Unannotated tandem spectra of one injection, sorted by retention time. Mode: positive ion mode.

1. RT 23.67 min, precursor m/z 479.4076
477.428(42)
479.407(100)

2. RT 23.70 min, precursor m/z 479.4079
477.429(77)
479.408(100)

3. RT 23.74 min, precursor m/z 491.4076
491.407(100)

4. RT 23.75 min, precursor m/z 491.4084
491.408(100)

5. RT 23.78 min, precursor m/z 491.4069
491.408(100)
491.446(5)

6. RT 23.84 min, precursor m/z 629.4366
90.977(13)
561.449(100)
562.452(32)
563.456(8)

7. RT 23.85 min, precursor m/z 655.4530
90.977(9)
587.465(100)
588.468(37)
589.471(8)

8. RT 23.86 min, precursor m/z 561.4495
333.242(3)
561.449(100)

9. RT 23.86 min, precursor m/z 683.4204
613.483(2)
683.421(100)

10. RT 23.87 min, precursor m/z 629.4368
90.977(10)
561.449(100)
562.453(35)
563.456(7)

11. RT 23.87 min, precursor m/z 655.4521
90.977(9)
587.466(100)
588.468(37)
589.471(7)

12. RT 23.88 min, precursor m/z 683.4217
613.481(1)
683.421(100)

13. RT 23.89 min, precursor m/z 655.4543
90.977(11)
587.466(100)
588.469(44)
589.472(8)

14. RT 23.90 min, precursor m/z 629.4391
90.977(15)
561.450(100)
562.453(34)
563.457(6)

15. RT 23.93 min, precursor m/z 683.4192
595.374(2)
613.480(4)
614.484(1)
636.451(4)
637.455(2)
683.421(100)

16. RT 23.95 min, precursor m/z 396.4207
396.422(100)

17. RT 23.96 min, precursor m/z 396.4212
130.160(3)
396.421(100)

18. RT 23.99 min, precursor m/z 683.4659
432.300(4)
595.377(51)
596.380(23)
597.383(4)
613.479(16)
614.487(9)
621.428(16)
622.430(8)
636.452(100)
637.455(46)
638.458(9)

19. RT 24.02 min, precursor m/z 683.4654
432.302(7)
595.377(56)
596.379(21)
597.384(8)
613.481(10)
614.485(7)
621.429(20)
622.432(8)
636.452(100)
637.455(46)
638.460(10)

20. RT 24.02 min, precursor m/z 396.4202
396.421(100)

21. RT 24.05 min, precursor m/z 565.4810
90.977(22)
119.086(6)
158.964(5)
226.952(100)
281.209(49)
282.214(9)
565.480(80)

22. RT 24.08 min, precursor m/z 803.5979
226.953(5)
803.596(100)

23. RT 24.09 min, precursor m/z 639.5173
639.406(5)
639.517(100)

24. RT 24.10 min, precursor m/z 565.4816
90.977(18)
158.965(10)
226.952(100)
281.210(32)
282.213(6)
294.941(6)
362.929(6)
565.481(30)

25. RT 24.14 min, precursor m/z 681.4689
90.977(6)
595.375(7)
613.481(100)
614.484(39)
615.488(9)
636.451(11)
637.454(6)

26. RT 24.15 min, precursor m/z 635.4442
90.977(9)
226.952(25)
430.285(5)
579.381(8)
580.386(3)
605.398(12)
606.400(5)
633.454(4)
635.444(100)

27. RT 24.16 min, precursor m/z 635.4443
90.977(2)
226.952(7)
228.112(2)
228.149(2)
243.136(4)
359.219(1)
430.285(7)
431.289(2)
577.370(1)
579.381(12)
580.384(5)
605.398(12)
606.400(5)
620.422(1)
633.453(1)
635.444(100)

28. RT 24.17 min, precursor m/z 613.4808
611.537(12)
613.481(100)

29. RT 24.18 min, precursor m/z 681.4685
90.977(9)
595.377(5)
613.481(100)
614.484(40)
615.490(11)
636.451(21)
637.454(6)

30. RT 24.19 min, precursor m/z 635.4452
226.952(4)
228.112(2)
228.149(2)
243.136(5)
244.140(1)
359.221(1)
377.285(1)
430.285(8)
431.290(2)
547.320(1)
563.351(1)
575.352(1)
577.366(1)
578.373(1)
579.382(14)
580.386(5)
581.389(1)
605.398(12)
606.401(5)
607.405(1)
620.421(1)
633.457(1)
635.445(100)

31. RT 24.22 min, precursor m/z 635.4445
90.977(1)
226.952(3)
228.113(2)
228.149(3)
243.136(4)
244.140(1)
377.284(1)
387.230(1)
430.285(10)
431.289(3)
563.351(1)
575.349(1)
577.364(1)
578.373(1)
579.382(18)
580.385(7)
581.389(1)
605.398(12)
606.400(6)
607.404(1)
620.421(1)
635.445(100)

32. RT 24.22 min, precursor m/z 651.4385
523.283(3)
524.287(1)
538.307(1)
649.451(1)
651.439(100)

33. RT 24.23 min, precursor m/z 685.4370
74.096(1)
685.436(100)

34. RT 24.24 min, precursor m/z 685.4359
685.437(100)

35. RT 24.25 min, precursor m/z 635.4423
90.977(1)
226.952(3)
228.113(2)
228.149(3)
243.136(5)
244.140(1)
377.285(1)
430.285(12)
431.288(3)
563.351(1)
575.350(1)
577.365(1)
578.371(1)
579.382(24)
580.385(9)
581.387(2)
605.397(15)
606.399(6)
607.404(1)
620.422(1)
633.456(1)
635.445(100)

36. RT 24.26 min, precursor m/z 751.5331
88.076(2)
495.295(3)
497.308(2)
611.444(2)
685.436(17)
686.440(6)
751.534(100)

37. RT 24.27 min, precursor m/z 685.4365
685.437(100)
685.793(1)

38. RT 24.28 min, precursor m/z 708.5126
147.118(5)
251.048(16)
327.079(100)
328.082(20)
383.141(19)
384.145(5)
439.204(7)
495.267(11)
551.329(28)
552.331(12)
607.392(66)
608.394(28)
609.400(4)
663.455(67)
664.458(35)
665.462(8)

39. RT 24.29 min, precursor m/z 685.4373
685.436(100)
685.794(1)
685.808(1)

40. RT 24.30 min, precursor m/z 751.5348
73.029(2)
85.028(2)
88.112(3)
495.294(3)
497.311(3)
685.436(53)
686.440(18)
687.445(2)
751.534(100)

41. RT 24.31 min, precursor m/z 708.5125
251.047(18)
327.079(100)
328.082(16)
383.141(22)
384.144(5)
495.264(8)
551.329(36)
552.332(12)
607.392(68)
608.395(24)
609.398(5)
663.454(64)
664.457(35)
665.460(8)

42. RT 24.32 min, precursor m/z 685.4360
685.437(100)
685.794(1)

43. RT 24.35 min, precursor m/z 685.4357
685.437(100)
685.794(1)

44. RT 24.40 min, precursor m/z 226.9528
62.929(5)
90.977(100)
158.965(6)
162.993(8)
172.989(11)

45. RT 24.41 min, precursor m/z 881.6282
217.106(9)
341.210(5)
881.627(100)

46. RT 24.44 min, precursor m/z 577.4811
265.964(4)
575.414(17)
575.465(6)
577.481(100)

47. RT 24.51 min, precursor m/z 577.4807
575.414(23)
577.481(100)

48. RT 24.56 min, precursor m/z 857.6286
226.951(8)
317.211(5)
609.449(6)
857.626(100)

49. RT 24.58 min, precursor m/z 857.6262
226.952(9)
855.612(5)
857.627(100)

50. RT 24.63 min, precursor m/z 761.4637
403.190(4)
417.209(5)
419.223(4)
431.187(12)
431.222(4)
432.192(7)
432.231(6)
433.201(4)
433.238(14)
434.244(6)
445.203(14)
445.239(5)
446.208(12)
446.246(4)
447.214(9)
459.218(10)
460.225(19)
461.233(18)
462.238(5)
473.232(4)
505.225(7)
533.253(5)
761.464(100)

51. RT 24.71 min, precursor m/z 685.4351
685.435(100)

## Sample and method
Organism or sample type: Pseudo-nitzschia multistriata
MS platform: Bruker Daltonics maXis series
Study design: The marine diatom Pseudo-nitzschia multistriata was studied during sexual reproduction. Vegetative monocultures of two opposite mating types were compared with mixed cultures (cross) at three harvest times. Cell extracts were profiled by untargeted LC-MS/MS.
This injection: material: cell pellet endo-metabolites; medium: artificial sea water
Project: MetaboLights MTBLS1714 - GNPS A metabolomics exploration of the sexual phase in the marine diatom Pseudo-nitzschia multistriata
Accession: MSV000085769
